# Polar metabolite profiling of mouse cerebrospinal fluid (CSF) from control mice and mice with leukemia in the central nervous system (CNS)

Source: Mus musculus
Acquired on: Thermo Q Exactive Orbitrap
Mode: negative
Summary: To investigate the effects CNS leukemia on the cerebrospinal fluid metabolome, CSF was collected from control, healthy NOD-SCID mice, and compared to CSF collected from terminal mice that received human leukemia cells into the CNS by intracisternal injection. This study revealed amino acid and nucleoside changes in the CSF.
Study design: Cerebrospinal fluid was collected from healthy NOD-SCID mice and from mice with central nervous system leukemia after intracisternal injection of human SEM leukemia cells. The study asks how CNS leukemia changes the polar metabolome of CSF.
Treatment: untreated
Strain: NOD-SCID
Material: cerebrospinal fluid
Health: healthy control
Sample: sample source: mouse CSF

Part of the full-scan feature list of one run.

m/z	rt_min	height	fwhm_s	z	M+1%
143.916	0.06	4.7e5	9	-	-
117.019	0.23	2.0e6	45	-	-
111.009	0.28	5.7e5	89	-	-
96.970	0.35	8.4e5	12	-	-
123.902	0.38	8.9e5	90	-	-
80.965	0.60	1.5e6	47	-	-
75.009	0.60	1.3e6	13	-	-
96.970	0.60	8.0e5	15	-	-
124.040	0.68	8.7e5	68	-	-
153.997	0.78	4.4e6	19	-	-
96.970	0.80	8.1e5	6	-	-
75.009	0.85	1.2e6	41	-	-
138.020	0.85	9.2e5	42	-	-
96.970	0.95	8.5e5	38	-	-
88.988	0.95	7.3e5	8	-	-
148.062	1.11	7.8e5	49	1	6
88.988	1.16	8.1e5	11	-	-
109.041	1.24	6.2e5	13	-	-
88.988	1.27	7.0e5	32	-	-
130.051	1.60	9.4e5	58	-	-
485.992	1.71	5.5e5	9	-	-
435.959	1.73	4.0e6	10	1	7
362.970	1.73	7.9e5	5	-	-
318.980	1.73	7.1e5	8	-	-
268.983	1.75	5.2e5	6	-	-
325.185	1.76	2.8e6	12	-	-
279.164	1.76	1.1e6	12	-	-
749.193	1.76	1.1e6	8	-	-
309.154	1.76	9.0e5	10	-	-
703.171	1.76	8.9e5	10	-	-
317.143	1.76	4.7e5	8	-	-
615.923	1.78	7.7e5	5	-	-
516.030	1.78	4.9e5	15	-	-
375.250	1.79	2.3e6	16	-	-
723.158	1.79	2.1e6	11	-	-
348.038	1.79	1.6e6	11	-	-
737.174	1.79	1.3e6	13	-	-
373.992	1.79	9.5e5	9	-	-
110.991	1.79	8.8e5	16	-	-
267.144	1.79	7.1e5	6	-	-
243.011	1.79	6.0e5	4	-	-
379.032	1.81	5.1e6	12	-	-
379.027	1.81	2.5e6	12	-	-
228.022	1.81	2.1e6	13	-	-
259.985	1.81	1.8e6	13	-	-
506.979	1.81	1.8e6	16	-	-
382.998	1.81	1.8e6	8	-	-
305.975	1.81	1.2e6	11	-	-
210.041	1.81	1.2e6	37	-	-
847.088	1.81	1.1e6	8	-	-
379.205	1.81	9.6e5	9	-	-
313.164	1.81	9.3e5	13	-	-
289.023	1.81	8.8e5	5	-	-
379.047	1.81	8.1e5	5	-	-
283.137	1.81	7.8e5	9	-	-
422.030	1.81	7.6e5	3	-	-
392.028	1.81	7.5e5	11	-	-
94.335	1.81	7.5e5	8	-	-
277.991	1.81	6.6e5	6	-	-
394.007	1.81	5.9e5	5	-	-
583.362	1.81	5.1e5	11	-	-
303.016	1.81	4.7e5	5	-	-
346.033	1.81	4.7e5	14	-	-
290.990	1.83	1.2e6	7	-	-
416.948	1.83	1.1e6	11	-	-
423.227	1.83	8.9e5	8	-	-
422.759	1.83	8.4e5	8	-	-
341.061	1.83	7.5e5	9	-	-
647.107	1.83	7.4e5	6	-	-
230.994	1.83	6.5e5	6	-	-
693.139	1.83	4.8e5	11	-	-
353.200	1.83	4.5e5	13	-	-
276.988	1.84	5.3e6	11	-	-
275.980	1.84	4.5e6	14	-	-
94.113	1.84	3.9e6	13	-	-
391.025	1.84	3.6e6	11	-	-
878.977	1.84	2.9e6	14	-	-
260.993	1.84	2.8e6	9	-	-
294.179	1.84	2.4e6	8	-	-
94.226	1.84	2.4e6	11	-	-
426.987	1.84	2.3e6	11	-	-
224.002	1.84	2.3e6	11	-	-
280.952	1.84	1.9e6	9	-	-
105.751	1.84	1.9e6	14	-	-
185.969	1.84	1.9e6	16	-	-
815.031	1.84	1.9e6	11	-	-
154.996	1.84	1.8e6	11	-	-
168.966	1.84	1.8e6	13	-	-
337.013	1.84	1.5e6	8	-	-
94.753	1.84	1.4e6	14	-	-
633.091	1.84	1.3e6	7	1	30
366.982	1.84	1.3e6	11	-	-
94.224	1.84	1.2e6	11	-	-
363.978	1.84	1.2e6	8	-	-
423.234	1.84	1.2e6	9	-	-
388.061	1.84	1.2e6	12	-	-
223.101	1.84	1.1e6	4	-	-
409.985	1.84	1.0e6	12	-	-
334.001	1.84	8.6e5	14	-	-
799.256	1.84	7.6e5	6	-	-
